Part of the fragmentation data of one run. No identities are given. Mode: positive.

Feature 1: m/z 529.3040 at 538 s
417.207   1.00
399.196   0.37
417.186   0.22
453.954   0.15
418.215   0.14
499.243   0.14
214.109   0.13
512.191   0.11
420.961   0.09
513.335   0.09

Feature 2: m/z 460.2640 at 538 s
293.178   1.00
265.181   0.45
269.042   0.41
297.213   0.41
307.192   0.40
355.285   0.40
419.221   0.38
279.251   0.31
301.235   0.31
318.921   0.31

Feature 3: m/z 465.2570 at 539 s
465.253   1.00
425.220   0.57
271.142   0.55
137.064   0.53
247.148   0.34
207.074   0.33
338.227   0.33
406.318   0.30
365.208   0.28
425.262   0.28

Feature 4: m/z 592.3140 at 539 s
451.235   1.00
419.205   0.65
391.211   0.21
483.275   0.20
452.230   0.17
455.266   0.13
515.281   0.11
327.160   0.11
387.175   0.11
420.211   0.11

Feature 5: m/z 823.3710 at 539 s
823.373   1.00
779.391   0.04
698.175   0.02
490.169   0.02
369.148   0.02
515.203   0.02
110.952   0.02
420.236   0.02
99.118   0.01
780.383   0.01

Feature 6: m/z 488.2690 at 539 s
207.071   1.00
313.127   0.71
149.024   0.64
323.036   0.42
466.840   0.42
465.269   0.40
407.129   0.39
276.069   0.35
207.064   0.33
443.289   0.31

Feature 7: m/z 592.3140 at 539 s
451.234   1.00
419.206   0.41
452.246   0.30
483.261   0.18
419.229   0.16
387.181   0.11
423.245   0.10
455.269   0.07
331.204   0.07
391.225   0.07

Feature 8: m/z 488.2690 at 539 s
488.270   1.00
366.108   0.47
408.124   0.45
367.109   0.39
365.148   0.39
470.380   0.37
233.027   0.37
383.032   0.34
289.183   0.34
122.996   0.32

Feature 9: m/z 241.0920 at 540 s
91.055   1.00
143.086   0.92
171.082   0.57
129.070   0.52
128.062   0.50
185.134   0.45
105.071   0.44
172.088   0.26
213.127   0.19
157.063   0.18

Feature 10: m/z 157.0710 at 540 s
141.070   1.00
142.077   0.63
115.054   0.24
128.061   0.17
129.068   0.06
127.055   0.03

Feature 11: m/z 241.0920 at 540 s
91.055   1.00
143.086   0.92
128.062   0.61
129.070   0.54
105.070   0.53
171.081   0.48
185.133   0.43
172.087   0.27
157.066   0.19
157.100   0.15

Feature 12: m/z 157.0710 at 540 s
141.070   1.00
142.077   0.53
115.055   0.22
128.062   0.19
129.070   0.09
143.082   0.04
127.055   0.03

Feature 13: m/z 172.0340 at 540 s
129.064   1.00
129.072   0.79
128.060   0.61
127.060   0.25
128.070   0.21
131.081   0.18
153.074   0.17
115.057   0.16
143.085   0.16
91.057   0.15

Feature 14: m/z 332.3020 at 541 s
240.269   1.00
91.055   0.71
241.269   0.05
92.058   0.04

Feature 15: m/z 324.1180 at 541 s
172.065   1.00
156.050   0.39
211.044   0.12
205.162   0.11
213.124   0.09
140.038   0.09
158.053   0.09
206.074   0.09
187.149   0.08
149.041   0.08

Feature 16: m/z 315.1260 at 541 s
136.935   1.00
241.089   0.60
239.102   0.48
148.061   0.44
156.983   0.43
143.031   0.38
197.083   0.38
136.928   0.36
143.091   0.36
188.121   0.35

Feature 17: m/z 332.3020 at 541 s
240.270   1.00
91.054   0.79
241.279   0.10
241.267   0.06
58.068   0.05
127.113   0.03
92.059   0.03
286.224   0.02
291.180   0.02
178.049   0.02

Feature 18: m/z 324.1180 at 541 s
172.066   1.00
156.050   0.49
206.078   0.17
149.043   0.16
143.086   0.15
205.162   0.13
129.070   0.09
140.038   0.09
213.136   0.09
239.078   0.08

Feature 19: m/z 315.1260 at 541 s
192.991   1.00
147.077   0.93
157.100   0.67
187.122   0.66
81.068   0.61
147.085   0.56
107.087   0.54
211.058   0.54
193.002   0.52
104.992   0.52

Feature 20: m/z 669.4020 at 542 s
661.625   1.00
628.308   0.86
423.330   0.72
572.279   0.67
588.743   0.62
650.676   0.61
275.070   0.52
627.330   0.52
536.203   0.50
367.154   0.49

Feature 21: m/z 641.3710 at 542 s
258.121   1.00
375.212   1.00
381.229   1.00
195.125   0.98
211.207   0.96
141.074   0.81
601.353   0.80
273.198   0.76
329.133   0.74
320.165   0.69

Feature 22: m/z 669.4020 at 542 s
669.408   1.00
520.312   0.15
371.179   0.14
646.838   0.13
542.114   0.13
629.285   0.13
623.328   0.12
209.108   0.12
367.137   0.12
607.371   0.12

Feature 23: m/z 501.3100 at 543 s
296.295   1.00
206.047   0.93
363.333   0.27
379.115   0.07
297.309   0.06
297.290   0.06
364.335   0.05
379.102   0.04
364.349   0.03
207.045   0.03

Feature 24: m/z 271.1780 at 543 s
95.084   1.00
228.181   0.66
109.099   0.55
131.080   0.45
95.090   0.44
171.104   0.40
145.065   0.39
71.089   0.37
173.067   0.37
109.107   0.35

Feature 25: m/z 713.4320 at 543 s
713.441   1.00
367.156   0.10
616.380   0.04
369.151   0.04
615.381   0.04
533.371   0.03
368.155   0.02
369.162   0.01
516.085   0.01
149.022   0.01

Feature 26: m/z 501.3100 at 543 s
206.046   1.00
296.295   0.99
363.333   0.39
297.295   0.10
379.116   0.09
207.053   0.08
379.101   0.07
364.344   0.04
341.357   0.04
364.326   0.03

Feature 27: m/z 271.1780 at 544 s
95.084   1.00
123.116   0.89
81.073   0.75
201.106   0.64
253.154   0.51
143.085   0.49
169.065   0.39
215.143   0.39
168.083   0.38
172.112   0.38

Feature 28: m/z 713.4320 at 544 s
367.153   1.00
369.148   0.91
370.146   0.61
696.565   0.30
369.132   0.29
462.253   0.28
541.783   0.27
369.162   0.26
215.102   0.25
533.358   0.24

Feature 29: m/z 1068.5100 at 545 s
603.267   1.00
431.192   0.87
345.155   0.82
155.071   0.59
327.146   0.57
241.107   0.52
517.222   0.48
517.241   0.45
259.122   0.42
689.312   0.40

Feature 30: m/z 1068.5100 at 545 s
345.155   1.00
517.229   0.88
603.267   0.84
431.191   0.83
327.143   0.58
155.071   0.50
241.109   0.50
689.303   0.48
413.182   0.44
499.226   0.32

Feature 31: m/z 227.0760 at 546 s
143.085   1.00
128.062   0.80
91.055   0.58
129.067   0.50
171.117   0.38
166.079   0.35
129.076   0.28
165.068   0.28
167.087   0.25
171.079   0.24

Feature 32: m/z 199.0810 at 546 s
128.064   1.00
129.068   0.59
143.083   0.48
142.081   0.44
157.103   0.34
141.071   0.29
143.091   0.27
129.076   0.21
91.054   0.21
115.053   0.17

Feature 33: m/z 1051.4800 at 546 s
155.070   1.00
241.109   0.98
431.192   0.74
327.142   0.65
517.230   0.54
155.081   0.51
345.152   0.48
603.260   0.38
535.251   0.29
499.224   0.21

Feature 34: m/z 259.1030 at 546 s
157.101   1.00
143.087   0.80
129.070   0.60
171.118   0.36
91.053   0.23
199.113   0.22
142.077   0.20
245.125   0.16
171.081   0.14
128.062   0.14

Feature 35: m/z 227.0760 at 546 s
143.087   1.00
129.070   0.55
128.062   0.43
171.117   0.40
91.054   0.30
158.073   0.24
165.068   0.23
171.082   0.21
167.088   0.17
141.071   0.15

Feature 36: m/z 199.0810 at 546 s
129.069   1.00
128.062   0.94
142.078   0.87
143.086   0.79
141.070   0.50
128.069   0.35
115.056   0.25
157.100   0.24
165.072   0.22
91.055   0.19

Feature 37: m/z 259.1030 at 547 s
143.085   1.00
157.102   0.90
129.071   0.70
171.117   0.35
142.078   0.29
128.060   0.26
199.117   0.24
166.083   0.14
199.106   0.12
165.072   0.12

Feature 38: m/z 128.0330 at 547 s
102.046   1.00
78.046   0.23
126.048   0.15
78.053   0.06
103.050   0.06
77.038   0.05
112.086   0.04
101.045   0.02

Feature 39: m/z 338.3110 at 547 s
256.263   1.00
257.268   0.13
238.255   0.03
95.086   0.03
166.097   0.03

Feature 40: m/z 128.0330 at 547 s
102.046   1.00
126.050   0.26
78.048   0.12
126.043   0.08
77.045   0.05
77.040   0.04
79.052   0.04
76.029   0.03
113.044   0.02
101.032   0.02

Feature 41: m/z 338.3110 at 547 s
256.264   1.00
257.271   0.13
95.085   0.06
238.258   0.05
298.214   0.03

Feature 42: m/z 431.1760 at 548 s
319.082   1.00
235.136   0.26
171.062   0.25
207.072   0.23
314.195   0.22
277.137   0.19
189.136   0.18
261.129   0.16
369.203   0.16
371.185   0.15

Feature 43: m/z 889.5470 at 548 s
889.550   1.00
791.472   0.04
709.473   0.03
831.029   0.02
632.375   0.02
453.012   0.01
880.919   0.01
473.247   0.01
458.242   0.01
843.432   0.01

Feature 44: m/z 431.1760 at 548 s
319.079   1.00
223.085   0.39
369.205   0.32
149.030   0.24
320.083   0.24
171.073   0.24
171.063   0.22
249.149   0.19
203.104   0.16
371.193   0.16

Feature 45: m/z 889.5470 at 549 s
889.552   1.00
791.479   0.05
709.470   0.02
791.502   0.02
883.728   0.02
689.370   0.01
792.486   0.01
426.126   0.01
765.788   0.01
710.470   0.01

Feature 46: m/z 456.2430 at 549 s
415.190   1.00
357.152   0.67
366.227   0.50
416.431   0.47
373.222   0.44
270.138   0.44
284.186   0.43
296.146   0.43
420.306   0.43
313.120   0.41

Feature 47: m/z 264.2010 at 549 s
149.028   1.00
235.135   0.83
236.147   0.75
149.022   0.72
222.125   0.61
262.223   0.60
234.134   0.54
91.055   0.54
221.119   0.53
149.034   0.51

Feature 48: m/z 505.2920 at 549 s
365.147   1.00
430.727   0.88
282.980   0.84
173.020   0.80
465.125   0.79
404.148   0.73
347.231   0.71
476.966   0.70
361.249   0.68
260.167   0.66

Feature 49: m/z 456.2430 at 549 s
335.154   1.00
151.878   0.95
357.145   0.84
415.225   0.76
384.213   0.70
415.259   0.69
375.212   0.67
415.206   0.60
109.059   0.52
133.096   0.52

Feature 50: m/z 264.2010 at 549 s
149.027   1.00
235.136   0.49
221.125   0.33
249.062   0.24
93.066   0.23
236.151   0.23
235.235   0.23
246.165   0.20
223.981   0.19
250.044   0.17

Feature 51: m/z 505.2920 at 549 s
424.147   1.00
362.194   0.96
417.303   0.80
277.146   0.65
191.081   0.61
424.132   0.56
169.057   0.52
406.054   0.47
275.084   0.46
358.241   0.44

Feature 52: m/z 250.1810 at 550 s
221.123   1.00
208.119   0.23
208.108   0.16
107.086   0.16
173.131   0.15
222.132   0.15
69.075   0.10
222.123   0.10
152.109   0.09
222.201   0.08

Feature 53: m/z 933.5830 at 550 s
933.570   1.00
835.510   0.03
753.524   0.03
879.372   0.02
267.172   0.02
836.502   0.02
530.663   0.02
778.177   0.02
835.481   0.01
740.905   0.01

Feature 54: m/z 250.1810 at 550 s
221.121   1.00
195.123   0.23
173.135   0.18
208.106   0.17
179.089   0.13
130.087   0.12
209.095   0.10
191.147   0.09
131.087   0.09
222.127   0.09

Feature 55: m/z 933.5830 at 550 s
933.583   1.00
301.179   0.03
924.219   0.02
587.246   0.02
753.489   0.02
835.518   0.02
893.263   0.02
578.212   0.02
396.079   0.01
599.181   0.01

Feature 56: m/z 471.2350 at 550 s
319.190   1.00
347.188   0.74
260.173   0.61
287.162   0.58
291.202   0.42
349.123   0.34
231.180   0.32
259.171   0.31
259.187   0.27
269.164   0.25

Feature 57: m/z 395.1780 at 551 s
196.113   1.00
106.081   0.91
312.265   0.69
309.174   0.66
181.087   0.62
339.142   0.62
147.120   0.59
227.149   0.55
196.105   0.50
259.179   0.50

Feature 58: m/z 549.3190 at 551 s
253.044   1.00
148.063   0.67
307.150   0.59
370.276   0.51
372.221   0.49
152.060   0.48
231.096   0.48
263.118   0.45
293.222   0.43
441.274   0.43

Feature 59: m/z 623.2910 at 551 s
467.303   1.00
455.215   0.80
382.182   0.59
522.855   0.44
429.145   0.36
279.133   0.33
507.954   0.32
605.336   0.30
262.129   0.29
377.201   0.29

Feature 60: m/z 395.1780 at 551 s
295.157   1.00
95.096   0.80
223.122   0.69
201.125   0.51
189.128   0.46
378.330   0.43
196.103   0.42
277.180   0.42
181.078   0.38
197.114   0.38

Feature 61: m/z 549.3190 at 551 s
98.077   1.00
370.227   0.96
334.971   0.64
493.291   0.57
252.100   0.55
509.296   0.49
186.041   0.48
283.097   0.48
383.193   0.48
449.173   0.46

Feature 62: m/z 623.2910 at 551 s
188.121   1.00
251.085   0.41
367.117   0.31
550.359   0.27
321.227   0.26
293.046   0.25
407.672   0.25
175.145   0.23
295.137   0.22
525.974   0.22

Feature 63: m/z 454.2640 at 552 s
313.270   1.00
313.284   0.86
327.144   0.30
332.169   0.19
454.269   0.17
413.267   0.15
413.195   0.11
314.283   0.11
379.265   0.11
282.288   0.11

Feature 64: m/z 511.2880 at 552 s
489.235   1.00
481.318   0.65
207.065   0.58
89.061   0.45
489.749   0.45
177.108   0.37
407.309   0.35
219.168   0.31
429.309   0.29
467.360   0.29

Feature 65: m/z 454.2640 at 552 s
313.272   1.00
313.287   0.91
314.285   0.27
282.287   0.19
454.271   0.17
327.153   0.15
327.137   0.13
413.192   0.10
147.073   0.08
364.194   0.08

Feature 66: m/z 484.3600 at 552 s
133.085   1.00
89.057   0.62
149.029   0.41
89.063   0.38
177.116   0.35
357.249   0.30
133.095   0.29
361.281   0.28
467.366   0.28
395.270   0.26

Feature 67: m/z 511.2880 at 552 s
489.244   1.00
469.172   0.34
338.971   0.28
449.307   0.27
470.269   0.25
194.163   0.21
437.246   0.21
456.152   0.20
467.326   0.20
234.203   0.20

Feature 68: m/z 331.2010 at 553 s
71.053   1.00
113.060   0.65
239.120   0.15
182.104   0.14
145.100   0.14
105.071   0.12
150.025   0.12
240.265   0.11
272.211   0.11
171.112   0.09

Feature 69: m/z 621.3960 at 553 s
207.067   1.00
400.182   0.98
257.104   0.93
299.188   0.91
353.250   0.61
375.224   0.58
411.046   0.54
581.402   0.53
228.184   0.51
355.153   0.51

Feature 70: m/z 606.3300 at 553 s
465.249   1.00
405.229   0.59
373.212   0.43
433.232   0.40
447.245   0.34
437.266   0.26
497.264   0.20
227.136   0.20
589.285   0.19
529.308   0.17

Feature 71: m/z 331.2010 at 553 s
113.062   1.00
271.125   0.49
71.047   0.47
296.245   0.44
273.247   0.34
226.115   0.31
91.060   0.29
95.084   0.29
306.140   0.29
257.192   0.28

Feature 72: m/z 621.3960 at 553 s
265.112   1.00
495.340   0.78
144.078   0.74
387.176   0.68
389.243   0.66
389.127   0.65
281.142   0.59
164.930   0.54
603.399   0.54
319.200   0.53

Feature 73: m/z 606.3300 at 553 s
465.265   1.00
433.223   0.92
465.244   0.84
466.252   0.74
405.219   0.51
606.332   0.48
405.238   0.42
437.251   0.32
377.230   0.25
401.192   0.24

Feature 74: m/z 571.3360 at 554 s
133.087   1.00
445.288   0.56
452.193   0.50
133.082   0.44
117.095   0.44
544.243   0.44
417.306   0.42
141.170   0.40
531.281   0.40
517.224   0.31

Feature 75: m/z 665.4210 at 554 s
547.164   1.00
372.295   0.95
133.079   0.76
653.332   0.75
177.113   0.71
547.771   0.67
625.384   0.67
512.682   0.65
627.300   0.65
555.291   0.64

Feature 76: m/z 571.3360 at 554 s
133.083   1.00
445.047   0.95
133.097   0.63
208.079   0.45
265.100   0.43
555.417   0.42
177.111   0.38
89.060   0.32
89.067   0.31
431.225   0.31

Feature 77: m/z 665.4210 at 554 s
493.702   1.00
515.272   0.75
263.171   0.73
506.409   0.65
438.306   0.63
259.219   0.62
648.399   0.60
486.289   0.58
502.402   0.58
543.103   0.55

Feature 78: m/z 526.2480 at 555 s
210.087   1.00
211.088   0.59
310.141   0.25
425.239   0.20
238.125   0.19
239.124   0.16
404.158   0.16
440.230   0.15
110.035   0.15
139.070   0.15

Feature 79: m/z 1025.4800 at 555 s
1025.466   1.00
691.293   0.11
692.319   0.06
691.316   0.06
692.301   0.03
357.146   0.02
959.540   0.02
695.300   0.01
693.327   0.01
714.296   0.01

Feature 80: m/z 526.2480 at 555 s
210.085   1.00
211.090   0.38
467.373   0.35
138.069   0.30
211.097   0.28
310.129   0.27
310.146   0.27
238.121   0.25
123.040   0.24
312.145   0.23

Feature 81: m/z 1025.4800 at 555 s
691.303   1.00
692.325   0.78
865.435   0.15
357.145   0.14
133.086   0.12
692.281   0.10
984.465   0.09
1002.956   0.09
868.939   0.08
868.888   0.07

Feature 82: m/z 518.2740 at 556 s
363.183   1.00
303.165   0.63
317.139   0.47
289.144   0.28
335.183   0.26
331.159   0.25
395.205   0.22
275.168   0.20
336.211   0.15
355.123   0.14

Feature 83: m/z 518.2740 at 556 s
363.180   1.00
364.191   0.27
335.180   0.24
317.136   0.24
331.163   0.21
289.148   0.21
303.162   0.21
349.164   0.19
299.132   0.19
304.161   0.15

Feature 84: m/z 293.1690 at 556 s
149.023   1.00
149.036   0.40
105.071   0.31
252.237   0.31
83.090   0.29
91.056   0.27
107.090   0.24
95.085   0.22
167.120   0.22
226.185   0.22

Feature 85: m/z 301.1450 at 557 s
121.102   1.00
195.114   0.76
149.097   0.72
289.118   0.47
171.113   0.45
122.107   0.45
131.090   0.41
204.146   0.39
119.094   0.33
205.139   0.33

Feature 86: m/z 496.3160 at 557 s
184.072   1.00
104.108   0.75
414.124   0.31
184.084   0.20
197.126   0.11
478.346   0.10
348.093   0.10
446.340   0.10
155.032   0.09
375.739   0.09

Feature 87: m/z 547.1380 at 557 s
265.107   1.00
233.024   0.50
207.068   0.45
265.051   0.31
149.024   0.29
192.059   0.22
482.373   0.19
234.027   0.16
189.057   0.15
161.028   0.12

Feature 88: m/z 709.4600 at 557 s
357.153   1.00
357.137   0.47
666.395   0.27
668.327   0.24
358.148   0.23
376.139   0.21
280.226   0.21
375.121   0.20
373.116   0.20
580.203   0.20

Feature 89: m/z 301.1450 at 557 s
149.096   1.00
157.106   0.63
129.080   0.45
286.086   0.45
93.068   0.40
149.108   0.38
193.107   0.37
182.940   0.35
121.100   0.34
199.112   0.33

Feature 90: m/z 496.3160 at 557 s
184.073   1.00
104.105   0.42
415.129   0.18
414.118   0.17
478.333   0.16
104.112   0.16
456.292   0.13
496.309   0.12
156.104   0.09
415.749   0.09

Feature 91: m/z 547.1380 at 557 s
265.108   1.00
233.020   0.39
149.023   0.37
162.040   0.23
161.032   0.20
266.126   0.19
187.035   0.17
192.050   0.17
447.752   0.15
161.026   0.14

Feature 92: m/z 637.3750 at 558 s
637.383   1.00
577.167   0.07
467.445   0.05
464.328   0.04
512.243   0.04
357.148   0.04
229.075   0.04
482.211   0.04
563.251   0.04
629.390   0.04

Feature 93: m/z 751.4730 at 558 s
751.483   1.00
669.316   0.26
670.317   0.09
687.318   0.03
692.309   0.03
585.728   0.03
163.126   0.02
527.248   0.02
549.333   0.02
416.219   0.02

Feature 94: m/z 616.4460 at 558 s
133.089   1.00
89.060   0.33
177.110   0.29
599.443   0.25
393.111   0.22
221.154   0.22
133.080   0.20
177.119   0.19
89.065   0.15
294.154   0.15

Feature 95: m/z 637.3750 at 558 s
350.236   1.00
620.359   1.00
597.350   0.78
266.119   0.76
464.035   0.74
598.209   0.71
538.405   0.69
339.177   0.67
467.724   0.67
357.171   0.65

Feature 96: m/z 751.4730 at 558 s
751.483   1.00
670.309   0.14
669.296   0.13
671.318   0.05
166.098   0.05
669.319   0.05
669.162   0.04
355.158   0.03
413.225   0.03
253.117   0.03

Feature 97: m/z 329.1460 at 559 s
251.144   1.00
195.118   0.78
223.109   0.45
223.147   0.39
251.152   0.36
288.238   0.20
193.106   0.19
223.125   0.12
167.085   0.12
155.092   0.11

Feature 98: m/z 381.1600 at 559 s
112.113   1.00
211.113   0.86
341.211   0.77
110.060   0.70
325.197   0.67
156.096   0.65
340.205   0.60
241.190   0.54
277.215   0.49
305.190   0.47

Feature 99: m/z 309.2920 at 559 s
187.067   1.00
135.119   0.82
95.086   0.75
111.080   0.75
292.138   0.63
251.148   0.59
173.106   0.58
209.114   0.53
240.144   0.50
278.250   0.49

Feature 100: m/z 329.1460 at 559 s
251.144   1.00
195.120   0.83
223.112   0.25
181.100   0.21
223.149   0.19
165.071   0.15
252.148   0.12
167.083   0.08
179.081   0.07
194.109   0.07

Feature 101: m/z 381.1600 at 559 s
325.124   1.00
341.208   0.87
123.085   0.76
259.068   0.74
295.064   0.72
133.103   0.57
123.115   0.56
298.077   0.53
259.061   0.51
253.120   0.50

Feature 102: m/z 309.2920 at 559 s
81.072   1.00
223.138   0.88
133.058   0.68
182.057   0.60
267.196   0.49
179.086   0.46
264.115   0.45
280.206   0.45
189.953   0.40
227.006   0.40

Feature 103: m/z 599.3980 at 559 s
423.198   1.00
89.057   0.93
497.276   0.90
497.252   0.74
563.310   0.66
348.230   0.63
582.431   0.61
217.096   0.54
559.232   0.53
477.557   0.49

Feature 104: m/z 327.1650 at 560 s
104.071   1.00
269.112   0.76
137.065   0.54
151.074   0.51
243.096   0.49
281.167   0.47
241.082   0.45
161.097   0.39
253.125   0.39
271.134   0.37

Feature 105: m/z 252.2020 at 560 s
209.127   1.00
109.107   0.81
119.091   0.75
223.097   0.65
97.064   0.63
238.086   0.62
154.071   0.55
223.108   0.55
194.156   0.52
197.130   0.51

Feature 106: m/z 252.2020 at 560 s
95.089   1.00
170.153   0.61
237.153   0.56
126.087   0.51
193.046   0.46
131.093   0.43
151.155   0.38
169.099   0.38
205.107   0.38
109.104   0.34

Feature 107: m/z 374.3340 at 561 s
326.341   1.00
326.354   0.35
327.349   0.23
118.088   0.08
122.083   0.07
88.080   0.05
356.349   0.04
357.355   0.03
58.065   0.03
133.103   0.02

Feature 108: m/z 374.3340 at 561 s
326.342   1.00
327.343   0.22
122.081   0.10
356.357   0.07
327.360   0.06
74.061   0.05
118.087   0.04
312.334   0.03
88.077   0.03
122.087   0.03

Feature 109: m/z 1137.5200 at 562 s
241.108   1.00
431.189   0.90
517.233   0.84
345.155   0.67
603.268   0.59
155.072   0.58
327.158   0.48
259.117   0.41
499.213   0.37
585.255   0.36

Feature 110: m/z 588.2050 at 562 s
407.148   1.00
321.107   0.99
373.123   0.81
237.128   0.65
87.048   0.60
297.067   0.58
539.313   0.58
383.096   0.56
489.134   0.52
155.078   0.47

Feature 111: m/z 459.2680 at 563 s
401.288   1.00
336.154   0.97
377.179   0.56
336.168   0.55
337.144   0.50
188.096   0.35
401.318   0.33
378.189   0.26
337.157   0.24
378.176   0.23

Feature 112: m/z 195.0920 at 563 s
165.072   1.00
181.093   0.22
179.086   0.20
166.070   0.14
152.059   0.10
153.067   0.09
168.098   0.09
178.077   0.07
128.068   0.06
123.055   0.05

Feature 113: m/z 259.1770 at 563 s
245.122   1.00
77.007   0.22
217.116   0.21
204.139   0.19
147.084   0.16
69.072   0.16
136.926   0.15
109.099   0.15
171.110   0.14
102.048   0.14

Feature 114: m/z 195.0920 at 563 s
165.070   1.00
166.075   0.48
165.082   0.45
180.085   0.31
166.085   0.28
179.088   0.23
152.068   0.23
180.096   0.20
115.055   0.12
180.105   0.10

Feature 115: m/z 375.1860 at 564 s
257.120   1.00
358.195   0.92
335.161   0.88
320.174   0.84
123.116   0.72
331.301   0.66
168.045   0.64
216.169   0.64
335.085   0.64
247.161   0.58

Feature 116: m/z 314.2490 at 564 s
143.087   1.00
129.075   0.90
285.165   0.71
85.032   0.59
280.075   0.59
207.981   0.56
119.081   0.51
157.106   0.51
162.003   0.51
197.093   0.49

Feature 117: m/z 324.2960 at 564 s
223.167   1.00
324.293   0.87
162.000   0.73
95.085   0.60
308.165   0.55
123.111   0.44
81.070   0.42
119.088   0.39
190.158   0.38
251.068   0.34

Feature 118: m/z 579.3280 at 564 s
539.139   1.00
179.128   0.80
457.082   0.61
183.067   0.58
522.141   0.51
536.232   0.50
209.012   0.48
205.829   0.45
529.373   0.44
434.245   0.41

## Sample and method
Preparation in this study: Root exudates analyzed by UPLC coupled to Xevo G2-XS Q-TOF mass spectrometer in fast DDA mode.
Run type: pooled QC
Study: CoverCrop RootExudates LCMS/MS DDA
Repository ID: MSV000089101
